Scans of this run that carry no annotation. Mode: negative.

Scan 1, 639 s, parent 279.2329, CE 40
54.9360:1
190.9942:2
213.7548:6
218.9882:1
238.9962:2
259.0000:1
279.2329:100

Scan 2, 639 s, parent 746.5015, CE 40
78.9580:21
84.9085:19
125.0370:18
189.0464:22
236.2480:20
255.2351:49
300.9759:100
301.0168:45
711.2418:25

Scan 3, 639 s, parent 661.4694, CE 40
75.0076:13
107.8668:15
108.9546:17
121.9566:21
133.0296:31
164.1298:15
175.0414:43
251.9429:18
290.9234:18
300.9668:35
301.0082:75
661.4649:100

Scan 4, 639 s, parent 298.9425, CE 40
60.9171:26
65.9824:16
79.9568:29
94.9249:31
98.9554:29
146.9901:20
150.0094:20
150.9894:37
190.9926:20
195.1902:20
253.2573:28
259.0045:23
278.9900:40
282.9948:100

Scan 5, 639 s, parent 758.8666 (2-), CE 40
122.5292:15
156.4595:16
207.1240:17
300.9900:100
309.7925:15
484.3833:16
710.6166:19
733.9620:15
1236.2966:18

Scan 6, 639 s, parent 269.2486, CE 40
58.9908:1
116.9955:3
119.8647:2
132.9803:2
156.8780:2
185.0042:2
216.1620:12
216.1873:3
228.9920:7
248.9985:3
259.2438:2
269.2484:100

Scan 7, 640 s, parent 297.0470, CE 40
71.0224:4
92.9273:8
149.0088:44
160.9772:16
228.9677:6
228.9923:11
256.9865:10
264.9887:17
276.9913:7
281.0203:11
297.0475:100

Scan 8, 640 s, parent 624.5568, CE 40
66.8954:8
223.2073:9
281.2882:26
300.9698:21
301.0350:10
327.2945:19
355.6776:9
624.5580:100

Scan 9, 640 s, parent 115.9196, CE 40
62.4597:19
99.9255:20
115.9196:100

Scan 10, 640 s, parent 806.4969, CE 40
62.3990:16
77.6930:9
113.9564:9
215.6993:100
240.7208:8
252.3572:9
300.9909:29
378.3471:10

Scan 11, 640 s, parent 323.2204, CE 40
55.9654:4
78.9583:5
176.9990:5
185.8688:5
199.0013:5
255.2330:100
300.9880:30
302.9920:9
303.1829:4
323.2210:57

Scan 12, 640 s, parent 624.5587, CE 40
82.0904:5
115.1229:6
213.9483:100
281.2854:27
300.9680:10
301.0089:17
327.2943:7
405.7561:6
423.6976:6
624.5599:73

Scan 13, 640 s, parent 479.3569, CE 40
63.8994:3
87.0073:2
128.0252:2
132.8560:2
146.9605:7
174.9555:7
206.8978:4
213.8526:3
213.8848:4
213.9209:14
213.9600:10
213.9939:5
235.1477:3
253.2537:4
301.0050:5
307.0410:3
308.1923:2
337.1866:8
351.1982:6
411.2071:23
411.3493:5
479.3576:100

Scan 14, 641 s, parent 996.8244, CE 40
158.0247:27
227.9483:24
300.9709:100
301.0146:85
710.4841:52

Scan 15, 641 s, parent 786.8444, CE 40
211.9947:13
263.3135:13
300.9961:100
437.4765:12
693.5358:12
710.5249:35

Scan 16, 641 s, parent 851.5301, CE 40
78.9583:20
174.0374:14
281.2530:19
300.9991:100
541.8670:14
651.5665:11
710.5150:32
711.8531:13
839.3632:14

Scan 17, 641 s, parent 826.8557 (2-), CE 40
124.0594:4
176.8439:4
215.8008:4
252.3605:5
277.2168:19
278.2205:16
279.2329:79
280.2364:19
281.2442:9
300.9656:7
301.0074:18
376.7104:4
710.9372:7
764.5153:6
766.5356:100
1085.4014:5

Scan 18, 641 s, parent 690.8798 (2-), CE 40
107.5450:24
112.8930:20
184.9920:25
197.9643:20
300.9623:44
301.0046:100
600.4126:25
655.1553:23
711.4449:33

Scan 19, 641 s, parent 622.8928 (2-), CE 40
112.9840:23
176.7738:15
196.3461:15
215.4299:100
215.4564:78
226.8579:16
301.0042:40
333.9549:19
344.5766:18
558.6009:17
576.4995:44

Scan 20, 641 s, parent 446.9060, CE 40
118.9663:5
146.9602:43
173.9212:2
174.9554:100
208.9788:2
225.0103:3
242.9433:41
300.9855:9
310.9357:7

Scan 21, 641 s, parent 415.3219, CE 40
81.0334:23
123.0441:76
123.0657:1
214.9870:1
215.0121:4
415.3221:100

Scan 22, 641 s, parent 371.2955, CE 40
81.0340:1
100.0174:1
112.9843:3
122.0373:2
135.0455:2
149.0093:1
149.0621:1
178.8415:1
223.0307:2
300.9779:3
329.2912:2
371.2954:100

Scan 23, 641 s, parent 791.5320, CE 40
107.0954:16
113.0245:18
279.2343:36
281.1505:16
300.9624:37
301.0057:100
305.3654:16
450.5120:14
512.1552:16
521.6548:14
535.4601:14
711.5756:48

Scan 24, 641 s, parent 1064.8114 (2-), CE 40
256.2552:17
300.9905:100
349.4578:17
480.4335:17
711.1733:23
1575.1847:21

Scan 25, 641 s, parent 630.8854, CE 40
122.8779:16
145.8836:19
152.9510:20
271.1286:18
301.0052:100
355.2906:19
390.1220:18
501.5374:22
541.6078:17

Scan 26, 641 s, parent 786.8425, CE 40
89.0630:14
223.2850:16
245.1040:16
300.9634:32
301.0065:100
670.1003:14
711.2989:21
711.4211:21

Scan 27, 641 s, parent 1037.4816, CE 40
92.8771:18
141.0875:23
283.9548:20
300.9669:51
301.0075:100
425.5237:23
458.8461:20
710.6444:44
761.0578:24
785.5368:22
809.1566:26

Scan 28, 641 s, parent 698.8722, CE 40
300.9442:37
300.9986:100
372.7742:26
558.3665:32

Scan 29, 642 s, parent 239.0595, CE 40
74.9897:5
91.0209:7
93.0012:1
102.9557:23
112.9861:2
149.0088:3
190.9942:1
206.9970:2
218.9887:1
222.9928:3
223.0049:4
223.0281:100

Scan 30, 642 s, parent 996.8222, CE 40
78.9359:15
112.9528:16
197.1969:19
300.9992:100
710.7105:34

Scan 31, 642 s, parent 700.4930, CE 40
72.1022:9
78.9586:30
152.9838:8
152.9966:34
159.1261:9
241.2173:100
300.9648:14
301.0060:39
338.3192:9
700.4978:51

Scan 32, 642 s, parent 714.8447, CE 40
78.9577:29
92.9009:3
96.9694:3
102.9556:3
152.9949:32
215.8733:27
255.2330:100
277.2197:4
300.9933:7
524.1503:3
694.1070:3

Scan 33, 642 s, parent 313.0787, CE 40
54.9177:2
74.9895:19
75.0633:2
91.0209:100
93.0007:5
174.9559:3
264.9898:4
272.9987:5
297.0497:3
301.0023:18

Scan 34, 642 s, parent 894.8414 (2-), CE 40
300.9745:100
301.0168:36
542.4722:22
710.1252:31
1554.1005:21

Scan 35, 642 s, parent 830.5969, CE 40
92.9233:43
152.9990:46
281.2523:100
300.9673:81
301.0142:91
464.8466:47

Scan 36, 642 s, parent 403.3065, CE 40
52.0197:21
125.1486:24
162.9155:24
190.7779:21
299.9373:23
300.9772:100
301.0173:41
307.0233:24

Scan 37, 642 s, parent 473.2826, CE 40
54.0689:1
78.9587:1
112.9854:1
137.0614:1
205.1593:13
267.1198:1
300.9710:2
301.0148:2
457.2502:6
473.2826:100

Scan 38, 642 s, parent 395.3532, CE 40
102.9476:6
146.9373:6
190.9300:5
300.9864:7
311.2256:1
334.9940:1
349.3475:30
351.3302:3
360.1447:1
377.3474:2
395.3535:100

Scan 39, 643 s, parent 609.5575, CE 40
103.9104:28
104.1003:28
300.9854:100
430.7570:35

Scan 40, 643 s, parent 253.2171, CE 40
116.9286:4
166.0772:3
166.9929:4
185.0053:4
204.9925:4
212.9982:4
232.9859:6
233.0077:3
243.9815:3
253.2175:100

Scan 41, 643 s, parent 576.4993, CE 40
64.0457:21
105.0345:14
112.9757:10
133.0285:100
159.1581:11
174.9580:11
177.0195:13
265.2198:19
279.2365:26
301.0049:59
320.2685:12
322.2791:15
334.2786:12
561.3888:76

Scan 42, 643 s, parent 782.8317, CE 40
55.0301:12
300.9886:100
434.4862:13
710.8173:20

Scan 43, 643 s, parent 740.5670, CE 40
53.9588:2
59.0057:2
59.0128:6
66.0648:3
78.9578:45
89.0238:4
152.9950:36
154.0004:4
176.0911:2
240.0354:3
279.2329:100
280.2366:38
281.2474:54
300.9904:21
660.5893:3
710.7784:6

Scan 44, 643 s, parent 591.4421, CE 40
95.0491:1
105.0336:5
112.9845:11
113.9884:1
114.9892:3
133.0285:35
134.0367:2
160.0156:3
175.0394:2
177.0188:4
178.0266:1
180.9727:2
248.9608:3
250.9653:3
300.9958:2
316.9502:1
318.9532:2
512.7057:1
532.0841:1
576.4186:20
576.5208:1
591.4427:100

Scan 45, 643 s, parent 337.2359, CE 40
55.9039:6
96.9595:13
132.9788:6
152.8979:5
159.8199:4
269.2486:100
276.9903:6
296.9973:7
300.9686:13
301.0106:17
316.9853:9
337.2404:58

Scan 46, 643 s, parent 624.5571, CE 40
98.0471:7
132.9002:6
253.2204:9
254.1711:7
280.9814:7
281.2888:24
300.9763:29
316.7694:6
321.9045:6
327.2924:11
397.2882:8
624.5580:100

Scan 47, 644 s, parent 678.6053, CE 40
256.2277:14
300.9852:100
309.3415:13
335.3353:23
430.7130:17
678.6041:67

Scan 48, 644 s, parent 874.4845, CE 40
67.0124:45
72.0580:43
95.1064:45
100.9592:44
129.9516:49
270.3292:47
301.0068:100
780.4498:47
820.5377:57

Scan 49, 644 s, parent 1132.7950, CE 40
120.9296:10
165.8113:9
216.2130:100
300.9815:22
407.4332:12
506.9159:11
838.6614:11

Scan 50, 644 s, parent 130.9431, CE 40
62.3954:100
68.1365:62
74.4435:71
119.2350:64
127.3993:75

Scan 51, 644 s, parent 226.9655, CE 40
70.9981:4
86.9931:7
92.9952:6
102.9875:15
114.9875:17
123.0927:3
130.9827:83
140.9955:6
142.9933:11
158.9777:100
162.9997:7
178.9945:10
181.0740:6
187.0022:5
187.0200:3
206.9897:9
209.8333:3
210.9750:5

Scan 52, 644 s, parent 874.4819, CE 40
82.9616:10
159.1240:12
279.2346:10
300.9956:100
710.7360:17
710.8646:21

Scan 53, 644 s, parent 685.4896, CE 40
255.2348:36
289.9361:26
300.9814:100
496.1898:32

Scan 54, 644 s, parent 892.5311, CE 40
80.9218:10
196.1850:11
300.9872:100
343.7904:11
529.5590:13
710.0604:25

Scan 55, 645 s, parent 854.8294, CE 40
201.0241:14
300.9629:33
301.0051:100
383.4247:13
557.1627:13
630.9568:14
711.7326:25
711.8749:26

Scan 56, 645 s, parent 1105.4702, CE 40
97.0799:12
300.9826:100
301.0239:13
625.1207:11
644.6536:11
711.2388:26
776.5750:11
1101.9816:11

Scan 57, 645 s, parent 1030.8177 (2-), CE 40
177.6441:10
201.6057:8
215.0508:100
300.9775:25
372.4948:9
466.3151:8
754.0279:9
953.6323:9
1208.0831:8
1498.2279:9
1903.9235:9

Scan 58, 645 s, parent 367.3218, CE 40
103.0923:4
113.0794:4
120.1151:3
214.0825:58
255.0808:4
300.9987:14
349.3162:11
367.3198:100

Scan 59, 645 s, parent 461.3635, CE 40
78.0319:11
78.9016:12
123.0449:15
152.9965:28
236.1114:10
279.2350:20
300.9968:100
324.9693:15
371.9560:11
388.9349:11
415.3254:21
443.3573:19
461.3642:64

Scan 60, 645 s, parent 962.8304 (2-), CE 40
133.0456:11
181.5653:12
214.9691:100
214.9953:34
225.3131:12
279.2311:11
301.0068:22
1092.8160:12
1147.9590:13
1548.9240:16

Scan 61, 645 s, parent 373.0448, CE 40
60.9658:10
89.0341:10
91.0217:10
93.9066:9
110.9753:17
208.9786:35
225.0101:44
228.9915:17
244.9821:11
265.1628:10
300.9739:31
301.0146:19
333.0029:10
357.0148:100
358.9964:23
373.0504:29

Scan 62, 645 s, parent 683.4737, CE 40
117.8641:28
134.1221:37
182.8744:28
300.9824:100
301.0379:31
627.9506:34

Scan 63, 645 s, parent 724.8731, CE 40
72.8837:17
112.9855:79
300.9760:100
301.0177:34
305.8470:25
316.9503:32
710.2574:32

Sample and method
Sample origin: Triticum aestivum
Mass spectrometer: Thermo Q Exactive HF-X Orbitrap
Sample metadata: extract: 80% methanol; material: grain; method: negative polarity, C18; strain: Zhengmai 7698; chromatography: Reversed phase; Thermo Hypersil GOLD C18 (100 x 2.1mm, 1.9um); cultivar: ZM7698
Dataset: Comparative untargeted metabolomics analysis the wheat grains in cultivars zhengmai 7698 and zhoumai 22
